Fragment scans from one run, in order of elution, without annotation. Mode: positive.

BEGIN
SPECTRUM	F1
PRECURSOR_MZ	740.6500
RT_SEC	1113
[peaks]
184.0528 100
185.0829 22
186.0768 7
710.8574 6
721.7995 7
722.7279 10
END

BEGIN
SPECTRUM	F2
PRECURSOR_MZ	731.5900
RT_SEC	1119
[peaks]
184.0414 100
185.1371 25
186.1340 10
713.7518 17
END

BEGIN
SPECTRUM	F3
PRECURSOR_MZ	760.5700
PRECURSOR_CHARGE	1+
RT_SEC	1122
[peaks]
184.0858 100
185.0729 19
701.6959 11
END

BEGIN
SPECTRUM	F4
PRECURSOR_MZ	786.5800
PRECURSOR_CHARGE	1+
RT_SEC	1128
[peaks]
184.0731 100
185.0767 39
186.0775 34
187.0809 6
645.4836 5
END

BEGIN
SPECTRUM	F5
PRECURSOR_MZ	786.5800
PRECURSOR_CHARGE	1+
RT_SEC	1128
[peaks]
184.1073 100
185.0508 40
186.0650 32
187.0438 5
645.5492 17
743.5409 28
END

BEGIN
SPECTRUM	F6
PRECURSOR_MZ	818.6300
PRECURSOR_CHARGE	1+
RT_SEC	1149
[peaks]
184.0325 100
635.6378 11
759.5545 47
760.6124 45
780.6314 28
781.6711 4
790.8062 6
799.3085 4
END

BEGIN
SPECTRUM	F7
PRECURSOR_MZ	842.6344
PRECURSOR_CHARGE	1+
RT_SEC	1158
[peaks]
136.1184 5
146.9816 31
180.9695 4
184.0728 98
291.0567 4
292.8513 4
525.8925 4
585.3788 4
637.5161 19
652.5766 4
659.5004 100
783.4943 19
END

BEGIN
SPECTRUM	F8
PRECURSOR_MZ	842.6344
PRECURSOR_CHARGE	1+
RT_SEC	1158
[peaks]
659.6003 14
782.5978 6
783.5637 100
784.6280 53
END

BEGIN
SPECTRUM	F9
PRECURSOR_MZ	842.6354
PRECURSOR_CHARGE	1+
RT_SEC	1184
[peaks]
184.0920 10
782.6070 7
783.6113 49
784.6613 100
842.6260 14
END

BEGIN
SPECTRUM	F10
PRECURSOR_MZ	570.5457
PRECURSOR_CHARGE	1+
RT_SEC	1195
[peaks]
135.1071 7
137.1520 5
172.2203 4
225.1967 39
254.2955 19
271.3160 8
272.3153 100
311.3094 4
328.3862 15
552.4219 5
553.4309 20
END

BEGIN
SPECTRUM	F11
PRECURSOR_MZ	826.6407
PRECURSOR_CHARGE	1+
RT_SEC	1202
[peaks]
184.0601 13
463.8620 11
464.4919 7
504.3516 4
506.6995 5
559.6235 4
643.4943 9
764.7162 5
766.4626 15
767.5970 100
768.6829 45
790.6714 7
791.6653 8
797.0620 5
806.6856 9
807.7435 10
808.5729 11
809.7114 9
END

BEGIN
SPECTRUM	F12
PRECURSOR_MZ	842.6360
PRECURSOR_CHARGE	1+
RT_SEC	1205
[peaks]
462.4447 17
464.4220 22
561.7000 5
659.5999 8
782.6528 19
783.5811 95
784.7112 100
790.8884 7
791.9465 7
792.6547 18
807.5796 5
816.6494 5
824.5217 11
825.6339 5
END

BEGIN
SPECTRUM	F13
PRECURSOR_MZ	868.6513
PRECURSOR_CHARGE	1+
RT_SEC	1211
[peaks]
490.4291 6
808.6736 10
809.6225 11
810.6562 100
END

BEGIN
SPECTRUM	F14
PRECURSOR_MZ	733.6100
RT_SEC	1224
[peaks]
184.0551 100
185.0551 32
186.0823 11
715.6362 16
END

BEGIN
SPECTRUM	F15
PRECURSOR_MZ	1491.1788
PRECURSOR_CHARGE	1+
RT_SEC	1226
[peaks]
731.7124 52
760.7132 75
774.7303 8
943.7744 100
END

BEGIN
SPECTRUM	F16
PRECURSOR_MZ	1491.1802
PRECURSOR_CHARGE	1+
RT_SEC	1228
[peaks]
731.7078 49
732.7234 61
733.7845 23
746.7405 4
760.6586 46
761.6829 82
762.7687 30
775.7516 13
863.8900 4
943.7908 61
944.7826 100
945.7434 58
END

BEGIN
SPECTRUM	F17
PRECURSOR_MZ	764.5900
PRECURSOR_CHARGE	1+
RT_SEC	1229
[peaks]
184.0731 100
185.0767 43
186.0775 43
187.0809 9
END

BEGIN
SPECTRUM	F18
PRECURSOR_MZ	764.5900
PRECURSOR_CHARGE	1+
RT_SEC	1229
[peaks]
184.0739 100
185.1085 45
186.0955 46
187.0833 11
637.1751 7
END

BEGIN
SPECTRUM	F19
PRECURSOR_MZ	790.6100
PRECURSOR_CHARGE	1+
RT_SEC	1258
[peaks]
184.0729 100
185.0766 41
186.0773 42
187.0808 8
END

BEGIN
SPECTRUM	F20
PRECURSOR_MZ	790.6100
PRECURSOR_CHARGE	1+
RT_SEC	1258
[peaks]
184.0682 100
185.0439 42
186.0703 40
187.1339 10
END

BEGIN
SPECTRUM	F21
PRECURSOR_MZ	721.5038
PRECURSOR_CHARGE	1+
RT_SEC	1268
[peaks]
184.0540 100
185.0258 11
575.6265 5
580.6195 8
591.5263 7
596.7054 6
597.6043 10
661.5270 6
663.7247 6
703.6557 11
END

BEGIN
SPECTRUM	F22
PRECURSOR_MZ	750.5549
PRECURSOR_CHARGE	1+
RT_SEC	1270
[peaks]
146.9816 17
184.0731 100
185.0766 27
186.0776 9
387.2885 7
604.5361 6
626.5193 10
END

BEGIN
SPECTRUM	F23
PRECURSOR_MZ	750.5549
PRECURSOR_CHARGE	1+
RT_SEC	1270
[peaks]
184.0566 77
185.0422 15
364.3707 13
387.2722 4
390.3266 7
392.3732 7
603.6110 4
625.5755 100
626.5767 64
663.4714 8
706.6512 7
732.5979 5
END

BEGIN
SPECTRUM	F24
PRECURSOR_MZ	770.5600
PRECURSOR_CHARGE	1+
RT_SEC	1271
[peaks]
146.9815 31
184.0730 100
342.3084 5
565.5183 15
587.4993 17
629.5424 9
711.4949 5
END

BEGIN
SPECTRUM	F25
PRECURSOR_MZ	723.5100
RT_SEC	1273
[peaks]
184.0567 23
185.1497 7
186.1211 8
577.6657 5
598.8990 16
599.6473 66
607.6492 4
608.5739 5
625.6929 29
635.4105 4
663.4911 76
664.6340 100
665.5748 5
679.6088 7
705.5082 45
706.6716 22
END

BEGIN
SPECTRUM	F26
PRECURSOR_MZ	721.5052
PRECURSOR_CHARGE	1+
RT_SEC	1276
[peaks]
184.0732 100
185.0769 28
186.0776 17
END

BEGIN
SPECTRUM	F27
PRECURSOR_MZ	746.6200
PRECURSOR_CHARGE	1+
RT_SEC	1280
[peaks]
184.0640 100
185.0424 15
604.6548 9
605.6185 43
728.7208 7
END

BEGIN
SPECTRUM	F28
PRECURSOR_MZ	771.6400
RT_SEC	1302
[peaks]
184.0471 52
629.6317 15
630.6179 100
711.5814 5
753.6909 4
END

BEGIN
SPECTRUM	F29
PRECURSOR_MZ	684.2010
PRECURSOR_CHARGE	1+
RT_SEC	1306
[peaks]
147.0655 5
149.0447 33
167.0552 5
207.0321 6
221.0842 48
223.0635 8
225.0427 35
239.0946 19
266.2837 6
266.9986 6
281.0505 17
285.0091 21
299.0613 17
341.0174 96
355.0695 76
359.0278 100
400.9840 18
415.0358 4
418.9951 7
429.0881 45
475.0034 9
END

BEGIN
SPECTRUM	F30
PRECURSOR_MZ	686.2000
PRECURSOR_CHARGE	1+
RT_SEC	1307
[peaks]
149.0446 74
221.0838 82
222.0843 23
223.0790 29
225.0427 60
226.0427 18
227.0389 20
239.0942 31
281.0505 27
283.0482 15
285.0094 28
287.0051 15
299.0614 23
341.0169 100
342.0173 54
343.0153 100
355.0692 85
356.0701 48
357.0672 86
359.0276 99
360.0279 59
361.0258 97
400.9842 14
402.9814 24
429.0880 30
430.0885 27
431.0859 66
477.0027 17
END

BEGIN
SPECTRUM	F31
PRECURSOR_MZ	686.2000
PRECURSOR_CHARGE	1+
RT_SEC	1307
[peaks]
341.0153 8
343.0822 8
355.0718 12
356.0610 7
357.0598 15
429.0727 46
430.0805 33
431.0840 100
END

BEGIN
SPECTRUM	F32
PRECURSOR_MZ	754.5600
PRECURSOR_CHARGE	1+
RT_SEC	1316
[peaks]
361.3128 16
362.3221 25
363.3064 15
392.3826 70
393.3600 100
394.3398 52
735.7041 10
736.6982 41
END

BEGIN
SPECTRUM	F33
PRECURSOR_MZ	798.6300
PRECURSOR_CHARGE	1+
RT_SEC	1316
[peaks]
184.1058 100
185.0466 8
738.6711 4
END

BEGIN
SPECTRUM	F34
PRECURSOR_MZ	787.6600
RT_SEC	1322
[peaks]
184.0273 100
185.0695 23
186.0742 7
768.6616 9
769.6693 14
END

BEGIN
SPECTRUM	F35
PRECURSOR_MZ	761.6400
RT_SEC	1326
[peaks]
184.0492 100
185.0412 25
186.0783 9
742.9078 7
743.7630 16
END

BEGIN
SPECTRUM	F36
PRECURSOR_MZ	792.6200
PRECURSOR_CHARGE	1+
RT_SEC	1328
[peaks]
184.0730 100
185.0766 39
186.0773 32
187.0808 6
END

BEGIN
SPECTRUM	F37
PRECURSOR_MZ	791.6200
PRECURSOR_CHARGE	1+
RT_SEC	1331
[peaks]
184.0730 100
185.0766 28
186.0773 16
END

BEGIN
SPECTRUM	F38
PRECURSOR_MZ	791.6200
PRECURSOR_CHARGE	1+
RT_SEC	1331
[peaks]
184.0741 100
185.0497 27
186.0755 11
END

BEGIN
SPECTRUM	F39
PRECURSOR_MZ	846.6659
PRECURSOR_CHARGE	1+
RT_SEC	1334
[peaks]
531.5484 5
786.7379 4
787.7393 40
788.8004 100
816.6491 5
END

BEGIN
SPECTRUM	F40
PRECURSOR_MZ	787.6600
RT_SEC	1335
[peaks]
184.0621 100
185.0639 23
186.1070 9
768.8140 4
769.7588 19
END

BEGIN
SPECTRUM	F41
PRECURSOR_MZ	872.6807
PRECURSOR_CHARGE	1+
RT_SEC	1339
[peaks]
184.0730 100
309.2783 34
650.5764 6
813.5724 5
END

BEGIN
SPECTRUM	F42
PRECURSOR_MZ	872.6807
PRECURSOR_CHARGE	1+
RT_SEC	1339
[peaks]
309.3073 11
812.6041 13
813.7156 44
814.7507 100
833.9205 10
834.8026 4
836.8621 5
842.7540 20
843.4348 4
854.0787 4
854.7407 4
855.7765 15
END

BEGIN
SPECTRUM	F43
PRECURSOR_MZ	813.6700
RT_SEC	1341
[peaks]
184.0889 100
185.0637 22
186.1476 6
794.7463 16
795.8054 17
END

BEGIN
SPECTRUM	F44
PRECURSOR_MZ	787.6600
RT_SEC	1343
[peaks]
184.0501 100
185.0797 20
768.7803 11
769.7996 10
END

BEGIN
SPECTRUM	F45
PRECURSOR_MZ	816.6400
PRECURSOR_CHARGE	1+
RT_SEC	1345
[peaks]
184.0421 100
185.0634 28
186.0678 9
773.5532 13
END

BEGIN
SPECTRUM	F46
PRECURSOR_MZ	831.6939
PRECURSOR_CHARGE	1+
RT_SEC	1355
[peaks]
184.0808 100
813.7950 10
END

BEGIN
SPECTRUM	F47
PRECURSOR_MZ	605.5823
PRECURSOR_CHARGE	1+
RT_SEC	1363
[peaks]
299.2809 62
346.3597 53
569.7018 5
570.6252 72
588.5806 100
END

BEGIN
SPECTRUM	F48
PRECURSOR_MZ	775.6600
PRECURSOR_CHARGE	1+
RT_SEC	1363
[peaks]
184.1053 100
185.0770 18
756.7745 17
757.8006 7
END

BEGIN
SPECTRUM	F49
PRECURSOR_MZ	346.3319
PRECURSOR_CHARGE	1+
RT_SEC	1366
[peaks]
81.0998 10
93.0847 5
95.0910 8
97.1123 10
121.1295 22
135.0982 21
153.1560 4
158.1674 6
254.3140 58
272.3216 100
328.2687 8
END

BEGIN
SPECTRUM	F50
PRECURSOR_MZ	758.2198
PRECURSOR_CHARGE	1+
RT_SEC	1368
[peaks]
147.0656 11
149.0448 70
167.0552 12
184.0732 52
207.0319 5
221.0843 52
223.0633 4
225.0428 34
239.0946 20
266.9993 4
281.0508 100
285.0092 16
299.0614 91
326.9653 10
341.0176 67
344.9760 21
355.0697 52
359.0280 72
400.9843 5
415.0362 68
429.0883 19
475.0028 9
503.1074 5
END

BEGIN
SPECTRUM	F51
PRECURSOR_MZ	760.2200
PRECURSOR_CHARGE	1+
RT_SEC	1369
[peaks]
147.0654 4
149.0446 32
167.0551 5
184.0730 100
221.0841 19
223.0795 4
225.0424 12
239.0943 7
281.0504 32
282.0512 12
283.0475 13
299.0611 28
300.0618 11
301.0580 14
341.0174 17
342.0170 9
343.0150 13
344.9750 5
355.0696 12
356.0702 9
357.0677 9
359.0276 17
360.0285 9
361.0259 13
415.0356 11
416.0360 9
417.0336 16
431.0854 5
END

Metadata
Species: Homo sapiens
Acquired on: LTQ Velos ETD
Material: blood plasma
Method: LC-MS/MS lipidomics positive mode
Clinical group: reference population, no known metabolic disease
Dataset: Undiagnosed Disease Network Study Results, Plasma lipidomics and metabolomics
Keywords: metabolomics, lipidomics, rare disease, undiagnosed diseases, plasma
